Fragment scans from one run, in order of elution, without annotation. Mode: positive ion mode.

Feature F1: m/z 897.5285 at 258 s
87.043 19 / 89.059 55 / 102.066 11 / 117.090 15 / 124.080 13 / 131.070 10 / 133.085 100 / 146.093 16 / 168.105 11 / 175.095 10 / 177.111 71 / 199.123 22 / 221.136 41 / 243.150 18 / 265.161 20 / 309.188 14 / 895.764 20 / 896.011 28

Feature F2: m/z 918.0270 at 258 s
87.043 17 / 89.058 63 / 102.068 9 / 117.090 14 / 124.080 10 / 133.084 100 / 144.076 12 / 146.093 11 / 166.090 10 / 175.094 9 / 177.110 58 / 188.102 8 / 199.123 8 / 221.136 20 / 243.150 9 / 265.162 23 / 309.189 9 / 918.023 31

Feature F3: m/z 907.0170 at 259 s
87.043 20 / 89.058 71 / 102.066 10 / 117.091 17 / 124.080 16 / 131.069 12 / 133.085 100 / 144.075 10 / 155.097 14 / 168.104 12 / 175.095 13 / 177.110 73 / 199.125 20 / 221.136 28 / 243.149 16 / 265.163 26 / 353.211 10 / 907.018 27

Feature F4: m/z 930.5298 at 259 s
80.053 11 / 87.042 27 / 89.058 66 / 102.066 14 / 117.089 21 / 124.079 14 / 133.083 100 / 146.090 12 / 177.108 53 / 221.133 30 / 243.147 17 / 265.160 28 / 927.525 12 / 927.787 20 / 928.035 17 / 928.529 11 / 928.775 20 / 929.017 37

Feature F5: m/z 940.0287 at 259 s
80.053 8 / 87.042 18 / 89.058 53 / 117.088 11 / 133.083 100 / 144.074 8 / 146.091 17 / 155.095 10 / 161.111 8 / 166.088 11 / 175.093 8 / 177.107 48 / 199.121 9 / 221.134 21 / 243.146 16 / 265.161 15 / 309.187 8 / 940.027 37

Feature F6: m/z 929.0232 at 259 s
87.042 31 / 89.057 75 / 102.066 15 / 117.088 16 / 124.078 20 / 133.083 100 / 144.073 12 / 146.090 10 / 166.087 19 / 168.105 13 / 175.092 11 / 177.108 63 / 199.122 19 / 212.131 10 / 221.135 36 / 243.145 18 / 265.159 23 / 929.016 23

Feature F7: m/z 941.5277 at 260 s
87.040 15 / 89.056 65 / 117.088 15 / 124.076 16 / 133.081 100 / 146.088 13 / 155.092 14 / 177.106 58 / 199.117 13 / 221.129 32 / 243.145 16 / 265.154 11 / 309.181 12 / 938.778 12 / 939.027 14 / 939.275 13 / 939.766 16 / 940.012 31

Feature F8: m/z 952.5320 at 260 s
87.041 20 / 89.057 76 / 117.087 12 / 124.076 16 / 133.081 100 / 155.092 11 / 177.106 64 / 199.119 11 / 221.128 26 / 243.144 18 / 265.152 27 / 309.181 10 / 949.778 25 / 950.043 16 / 950.278 15 / 950.526 11 / 950.770 31 / 951.024 48

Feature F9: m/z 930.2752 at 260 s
87.041 35 / 89.056 87 / 102.063 17 / 117.088 14 / 124.075 19 / 133.081 100 / 146.088 13 / 155.092 12 / 166.083 17 / 175.088 11 / 177.105 84 / 199.121 15 / 210.110 10 / 221.129 40 / 243.142 18 / 265.156 29 / 927.758 22 / 928.759 30

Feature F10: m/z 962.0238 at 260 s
87.041 30 / 89.057 90 / 90.059 11 / 102.064 21 / 117.087 19 / 124.075 17 / 131.066 14 / 133.081 100 / 134.083 12 / 144.071 12 / 166.083 17 / 177.105 61 / 188.096 14 / 221.131 31 / 251.067 12 / 265.153 27 / 959.804 11 / 962.027 51

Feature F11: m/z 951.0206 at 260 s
87.041 18 / 89.057 70 / 102.064 15 / 117.087 11 / 124.077 17 / 131.067 12 / 133.081 100 / 146.088 11 / 155.094 11 / 168.099 10 / 175.091 9 / 177.104 65 / 190.113 11 / 221.132 28 / 243.144 30 / 265.155 9 / 287.167 9 / 951.016 23

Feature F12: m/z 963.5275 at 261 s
87.041 21 / 89.055 81 / 102.063 18 / 117.085 21 / 124.076 25 / 131.065 11 / 133.079 100 / 168.098 11 / 177.104 60 / 199.115 14 / 221.129 29 / 243.143 18 / 265.150 17 / 960.775 15 / 961.010 17 / 961.276 12 / 961.758 16 / 962.016 44

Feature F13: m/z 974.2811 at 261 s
87.039 14 / 89.055 73 / 102.063 18 / 124.075 21 / 133.080 100 / 144.071 14 / 177.103 72 / 188.095 12 / 199.115 16 / 221.129 28 / 234.138 11 / 265.156 16 / 309.180 12 / 971.526 14 / 971.783 13 / 972.024 15 / 972.776 11 / 974.269 63

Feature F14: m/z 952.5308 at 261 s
87.039 39 / 89.056 100 / 102.064 17 / 117.086 22 / 124.074 44 / 133.080 89 / 134.083 17 / 146.087 17 / 159.095 17 / 177.105 72 / 221.128 43 / 234.137 13 / 243.144 21 / 277.085 11 / 283.168 12 / 950.520 13 / 950.747 13 / 951.007 21

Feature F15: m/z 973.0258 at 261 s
87.041 33 / 89.056 75 / 133.081 100 / 146.088 24 / 155.093 20 / 161.109 11 / 166.083 14 / 175.091 15 / 177.105 56 / 199.115 15 / 221.128 34 / 243.141 26 / 265.153 23 / 287.164 16 / 309.178 15 / 353.196 14 / 971.277 14 / 973.020 31

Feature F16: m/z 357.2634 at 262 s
81.064 5 / 83.080 5 / 119.083 5 / 133.092 4 / 147.110 4 / 161.124 7 / 173.123 4 / 181.113 4 / 201.152 9 / 207.130 4 / 215.171 7 / 221.142 6 / 247.160 10 / 249.176 4 / 257.215 4 / 289.205 4 / 355.255 5 / 357.263 100

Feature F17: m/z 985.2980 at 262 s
87.040 23 / 89.056 67 / 117.084 17 / 131.065 10 / 133.081 100 / 146.088 16 / 166.083 11 / 175.089 10 / 177.104 39 / 221.128 19 / 243.141 11 / 265.155 20 / 283.164 8 / 529.187 10 / 982.785 8 / 983.300 12 / 983.539 9 / 983.776 13

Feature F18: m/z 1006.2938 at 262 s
87.040 13 / 89.055 65 / 102.064 20 / 117.086 15 / 124.076 25 / 133.079 100 / 144.071 19 / 146.086 13 / 166.086 32 / 177.104 86 / 212.122 15 / 221.130 45 / 265.152 12 / 309.181 18 / 485.278 12 / 1003.305 12 / 1004.550 12 / 1006.295 49

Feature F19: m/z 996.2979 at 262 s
89.056 87 / 102.064 23 / 113.054 13 / 117.084 13 / 133.080 100 / 146.087 13 / 166.081 23 / 175.089 18 / 177.104 59 / 199.119 19 / 221.130 36 / 243.143 16 / 265.155 23 / 309.176 21 / 993.316 16 / 993.798 31 / 994.060 19 / 994.304 17

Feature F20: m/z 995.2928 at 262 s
80.052 10 / 87.041 11 / 89.056 50 / 102.064 18 / 117.085 10 / 124.078 14 / 133.080 100 / 144.070 10 / 146.089 15 / 155.092 9 / 168.099 10 / 175.088 14 / 177.105 40 / 188.100 9 / 221.130 34 / 265.152 10 / 309.179 17 / 995.283 32

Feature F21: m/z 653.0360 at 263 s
80.052 26 / 87.041 22 / 89.057 87 / 102.064 34 / 117.087 10 / 124.076 40 / 131.066 8 / 133.081 100 / 146.088 35 / 155.093 27 / 166.083 10 / 168.101 16 / 177.106 74 / 188.096 9 / 190.112 9 / 199.118 22 / 221.131 26 / 243.142 15

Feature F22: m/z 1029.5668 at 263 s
89.056 100 / 90.061 16 / 102.064 29 / 117.086 27 / 133.081 71 / 144.070 19 / 166.090 22 / 177.106 69 / 188.097 15 / 221.114 19 / 234.135 21 / 265.157 26 / 287.168 15 / 1027.070 24 / 1027.545 16 / 1027.817 38 / 1028.067 31 / 1029.559 99

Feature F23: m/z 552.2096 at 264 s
80.051 31 / 89.056 73 / 102.064 28 / 124.076 29 / 133.081 100 / 144.071 16 / 146.088 34 / 155.095 14 / 168.100 16 / 177.106 56 / 199.116 10 / 210.109 11 / 221.131 23 / 232.120 12 / 413.220 18 / 511.182 20 / 529.192 40 / 530.200 15

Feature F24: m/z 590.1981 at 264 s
80.052 25 / 87.041 15 / 89.057 93 / 102.064 44 / 117.086 11 / 124.076 51 / 133.081 100 / 144.072 10 / 146.089 42 / 155.094 32 / 166.085 13 / 168.102 18 / 177.106 65 / 188.097 9 / 190.113 9 / 199.118 20 / 221.130 26 / 243.143 11

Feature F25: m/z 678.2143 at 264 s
80.051 22 / 87.041 22 / 89.057 80 / 102.064 30 / 117.086 9 / 124.076 32 / 131.066 11 / 133.081 100 / 146.089 28 / 155.094 23 / 168.101 16 / 177.106 67 / 190.113 11 / 199.120 14 / 210.108 9 / 221.130 29 / 243.141 10 / 265.155 10

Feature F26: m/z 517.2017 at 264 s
80.051 31 / 87.042 19 / 89.056 100 / 90.058 7 / 102.064 56 / 117.087 12 / 124.077 57 / 133.081 92 / 142.933 16 / 146.089 35 / 155.094 15 / 166.085 17 / 168.101 10 / 177.106 49 / 188.096 7 / 199.119 12 / 221.135 9 / 517.206 10

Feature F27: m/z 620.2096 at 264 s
80.052 17 / 87.041 17 / 89.056 86 / 102.064 34 / 124.076 47 / 133.081 100 / 144.072 14 / 146.088 41 / 155.094 25 / 166.084 17 / 168.101 21 / 177.105 75 / 188.097 15 / 190.113 10 / 199.118 20 / 210.109 12 / 221.129 27 / 243.142 10

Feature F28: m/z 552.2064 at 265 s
80.051 37 / 87.040 13 / 89.056 93 / 102.064 47 / 124.076 54 / 133.080 100 / 144.072 20 / 146.087 28 / 155.094 21 / 166.084 12 / 168.103 18 / 177.106 49 / 188.096 18 / 199.117 14 / 221.130 21 / 413.219 18 / 529.189 31 / 530.199 11

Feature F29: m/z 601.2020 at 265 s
80.052 26 / 87.041 17 / 89.057 99 / 102.064 34 / 117.087 9 / 124.077 41 / 133.081 100 / 144.071 12 / 146.089 36 / 155.093 18 / 166.084 11 / 168.101 17 / 175.089 8 / 177.105 66 / 188.096 9 / 190.112 9 / 199.118 20 / 221.131 25

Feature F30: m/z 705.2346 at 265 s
80.051 16 / 87.041 25 / 89.056 83 / 102.064 23 / 117.087 16 / 124.077 33 / 133.081 100 / 144.072 10 / 146.088 38 / 155.094 21 / 166.083 13 / 168.101 23 / 177.106 72 / 188.099 13 / 199.119 11 / 210.108 15 / 221.131 30 / 243.145 15

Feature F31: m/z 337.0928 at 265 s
96.045 5 / 133.096 5 / 162.024 7 / 164.107 6 / 177.122 5 / 218.080 5 / 232.039 6 / 232.884 5 / 233.064 5 / 253.976 8 / 278.168 7 / 293.077 16 / 303.131 6 / 311.096 5 / 311.191 5 / 319.835 5 / 323.117 9 / 337.093 100

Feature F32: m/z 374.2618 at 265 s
95.081 8 / 107.083 10 / 119.080 6 / 135.109 8 / 147.111 15 / 159.112 14 / 161.127 16 / 173.127 11 / 185.122 11 / 195.131 9 / 207.130 7 / 213.154 7 / 257.220 6 / 337.232 13 / 355.249 100 / 356.250 22 / 357.265 35 / 372.230 8

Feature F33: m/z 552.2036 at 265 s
80.052 23 / 87.041 16 / 89.056 90 / 102.064 56 / 124.075 48 / 133.081 100 / 146.087 32 / 155.091 15 / 168.101 15 / 177.105 51 / 188.098 12 / 199.118 11 / 210.109 11 / 221.130 25 / 395.207 11 / 413.218 19 / 511.186 10 / 529.193 37

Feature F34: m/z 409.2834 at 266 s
109.097 11 / 119.083 10 / 145.092 10 / 147.112 19 / 159.120 9 / 181.117 8 / 195.136 9 / 209.128 10 / 209.145 11 / 213.160 13 / 221.148 10 / 225.150 8 / 227.176 9 / 337.245 20 / 355.257 78 / 356.256 28 / 373.262 100 / 374.267 20

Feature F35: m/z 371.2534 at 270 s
95.091 13 / 115.051 12 / 119.085 10 / 119.924 12 / 138.078 13 / 138.986 11 / 159.115 23 / 169.103 12 / 179.146 10 / 229.191 10 / 239.179 20 / 247.163 18 / 261.179 16 / 328.363 11 / 353.249 20 / 354.246 13 / 355.260 66 / 371.258 100

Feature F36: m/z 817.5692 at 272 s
199.147 2 / 213.160 4 / 227.177 2 / 245.150 3 / 247.167 3 / 273.178 2 / 337.250 4 / 355.258 100 / 356.261 23 / 357.263 3 / 373.268 62 / 374.272 15 / 391.278 5 / 799.563 6 / 800.562 4 / 817.568 20

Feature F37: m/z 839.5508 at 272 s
355.260 9 / 356.264 6 / 373.269 5 / 374.272 3 / 427.317 2 / 431.270 100 / 432.275 26 / 433.275 4 / 449.283 6 / 465.246 2 / 632.401 3 / 632.904 3 / 839.552 24

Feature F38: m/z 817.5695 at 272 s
133.085 2 / 185.133 3 / 199.150 3 / 245.151 7 / 337.248 6 / 355.258 100 / 356.263 27 / 357.266 5 / 373.269 58 / 374.270 11 / 391.276 4 / 799.555 6 / 800.557 3 / 817.571 20

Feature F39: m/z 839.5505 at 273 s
177.116 2 / 355.259 10 / 356.257 12 / 373.274 5 / 374.271 6 / 411.223 2 / 426.323 2 / 427.317 3 / 431.269 100 / 432.275 33 / 433.281 7 / 447.240 3 / 449.278 7 / 450.289 2 / 632.397 4 / 837.251 2 / 839.551 17

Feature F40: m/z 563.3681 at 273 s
80.052 4 / 87.042 3 / 89.058 8 / 102.068 3 / 124.079 2 / 133.090 6 / 142.935 2 / 155.096 3 / 168.104 2 / 177.111 6 / 193.110 2 / 378.260 2 / 439.411 2 / 453.255 2 / 472.176 2 / 476.764 2 / 561.175 2 / 563.369 100

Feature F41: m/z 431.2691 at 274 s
101.984 2 / 174.129 2 / 198.909 2 / 216.178 2 / 273.189 2 / 294.998 2 / 303.091 2 / 325.108 3 / 355.260 4 / 356.255 4 / 371.102 2 / 389.120 2 / 394.208 2 / 410.770 3 / 411.271 2 / 421.852 2 / 429.216 5 / 431.270 100

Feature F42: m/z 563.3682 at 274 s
89.058 11 / 102.067 3 / 113.043 2 / 124.079 10 / 133.085 16 / 144.076 3 / 146.095 4 / 177.107 8 / 193.103 3 / 221.138 6 / 232.141 3 / 243.152 3 / 263.140 3 / 295.873 3 / 342.684 3 / 519.218 3 / 561.279 4 / 563.369 100

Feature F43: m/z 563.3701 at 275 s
80.055 17 / 89.058 12 / 90.063 5 / 102.068 8 / 124.078 10 / 133.083 16 / 146.093 12 / 155.097 6 / 166.088 4 / 177.112 9 / 190.119 4 / 221.141 6 / 254.138 5 / 368.802 6 / 435.214 5 / 436.105 4 / 478.008 5 / 563.368 100

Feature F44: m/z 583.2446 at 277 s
80.052 19 / 89.057 43 / 102.068 15 / 118.041 15 / 124.078 26 / 133.086 63 / 146.092 48 / 165.074 13 / 177.109 55 / 196.077 15 / 199.016 14 / 243.156 17 / 297.123 67 / 300.146 17 / 437.230 14 / 446.688 14 / 488.543 15 / 583.248 100

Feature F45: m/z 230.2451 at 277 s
86.093 8 / 116.006 11 / 131.020 10 / 180.032 7 / 207.101 8 / 212.038 9 / 212.241 10 / 213.236 5 / 220.959 6 / 230.243 100

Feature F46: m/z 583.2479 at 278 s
89.058 40 / 102.067 14 / 124.078 17 / 126.875 6 / 133.084 42 / 146.092 21 / 168.106 14 / 177.111 42 / 188.107 9 / 221.131 8 / 246.726 7 / 279.117 7 / 297.117 33 / 298.122 10 / 299.125 7 / 376.161 7 / 581.296 7 / 583.246 100

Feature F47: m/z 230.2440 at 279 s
85.027 7 / 119.954 6 / 152.908 9 / 162.105 6 / 165.034 5 / 174.070 12 / 184.010 9 / 185.047 6 / 196.990 9 / 207.034 6 / 209.145 11 / 212.244 8 / 230.246 100

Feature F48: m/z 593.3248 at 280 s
89.059 3 / 124.077 9 / 131.069 3 / 133.087 7 / 177.109 4 / 180.100 79 / 181.102 8 / 301.150 14 / 303.166 100 / 304.134 3 / 304.171 17 / 343.162 16 / 344.168 7 / 466.234 4 / 468.242 16 / 469.246 6 / 591.306 5 / 593.325 29

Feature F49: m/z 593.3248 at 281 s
89.061 5 / 124.074 8 / 133.085 6 / 146.091 5 / 177.110 11 / 180.101 66 / 181.105 8 / 207.786 4 / 301.151 14 / 302.158 4 / 303.167 100 / 304.172 16 / 343.159 16 / 344.167 11 / 468.241 15 / 469.249 5 / 591.307 6 / 593.327 29

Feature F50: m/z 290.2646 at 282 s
99.044 10 / 106.086 6 / 157.013 7 / 161.144 5 / 173.066 8 / 177.027 7 / 216.134 6 / 217.194 8 / 220.929 6 / 237.108 7 / 242.247 20 / 252.082 7 / 263.972 7 / 287.923 12 / 290.265 100

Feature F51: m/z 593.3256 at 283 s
89.058 22 / 133.084 23 / 146.092 14 / 155.098 11 / 168.106 14 / 177.108 22 / 180.099 100 / 181.103 15 / 199.127 10 / 237.136 12 / 301.141 11 / 303.167 51 / 304.170 30 / 343.165 26 / 344.165 10 / 468.243 12 / 591.333 12 / 593.325 30

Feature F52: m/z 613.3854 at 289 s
89.060 10 / 133.085 8 / 135.120 7 / 141.016 13 / 160.124 6 / 177.040 8 / 201.158 6 / 286.684 6 / 355.332 8 / 365.317 18 / 383.326 100 / 384.327 29 / 385.327 8 / 401.335 11 / 559.381 7 / 560.356 7 / 577.358 11 / 596.384 9

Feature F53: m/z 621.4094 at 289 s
177.113 21 / 212.913 19 / 243.936 31 / 245.934 33 / 246.922 19 / 247.932 20 / 248.910 18 / 267.939 18 / 287.947 18 / 331.952 34 / 351.956 19 / 393.969 34 / 413.969 28 / 455.984 31 / 477.989 24 / 539.998 64 / 558.003 17 / 621.410 100

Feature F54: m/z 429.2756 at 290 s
116.066 8 / 184.120 8 / 217.157 7 / 229.126 8 / 243.986 7 / 248.904 11 / 271.039 9 / 282.891 7 / 292.100 7 / 310.231 11 / 316.924 9 / 326.886 10 / 358.684 8 / 371.151 8 / 411.307 10 / 413.299 24 / 427.296 8 / 429.276 100

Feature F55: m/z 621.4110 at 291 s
89.059 7 / 133.086 8 / 210.916 7 / 212.911 6 / 243.939 8 / 245.933 17 / 246.919 9 / 247.927 10 / 289.938 14 / 331.950 10 / 351.957 7 / 393.965 16 / 413.969 9 / 475.986 7 / 477.982 16 / 539.997 28 / 558.012 13 / 621.409 100

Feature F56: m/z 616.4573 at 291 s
89.059 100 / 102.066 50 / 117.091 55 / 177.109 38 / 190.119 44 / 212.912 48 / 245.933 77 / 247.927 43 / 351.963 43 / 365.320 40 / 371.973 38 / 383.334 46 / 384.326 42 / 475.984 62 / 539.988 45 / 558.011 65 / 613.184 38 / 616.455 57

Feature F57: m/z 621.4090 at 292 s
133.086 10 / 241.940 5 / 243.936 6 / 245.937 12 / 246.920 6 / 269.935 8 / 274.930 7 / 285.948 4 / 287.944 7 / 289.938 6 / 331.944 5 / 393.964 9 / 413.971 7 / 415.963 9 / 477.986 9 / 540.000 23 / 558.007 8 / 621.410 100

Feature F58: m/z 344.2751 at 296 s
77.006 6 / 85.026 6 / 97.102 7 / 113.026 7 / 127.092 7 / 132.905 7 / 163.077 16 / 183.173 12 / 251.000 7 / 284.084 11 / 286.993 6 / 299.161 6 / 307.027 6 / 310.000 9 / 323.004 6 / 325.255 12 / 342.262 10 / 344.279 100

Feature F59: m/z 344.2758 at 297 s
85.029 20 / 86.030 7 / 137.066 8 / 159.086 5 / 163.071 5 / 165.090 7 / 221.077 5 / 228.256 6 / 237.037 5 / 260.930 6 / 285.211 14 / 319.161 5 / 325.255 9 / 326.253 7 / 332.133 5 / 333.030 5 / 342.269 7 / 344.276 100

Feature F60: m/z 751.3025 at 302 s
168.103 12 / 179.017 11 / 225.022 9 / 320.175 9 / 325.083 8 / 349.020 12 / 405.043 11 / 405.189 8 / 437.182 100 / 438.191 32 / 504.041 9 / 551.248 10 / 572.101 9 / 607.019 10 / 620.574 14 / 665.175 10 / 692.997 9 / 712.022 8

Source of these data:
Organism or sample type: Homo sapiens
Acquired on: impact
Clinical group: healthy
Time: day 6
Material: feces
Extract: ethanol-water (9:1)
Method: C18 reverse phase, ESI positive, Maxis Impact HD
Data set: Malawi Legume Study
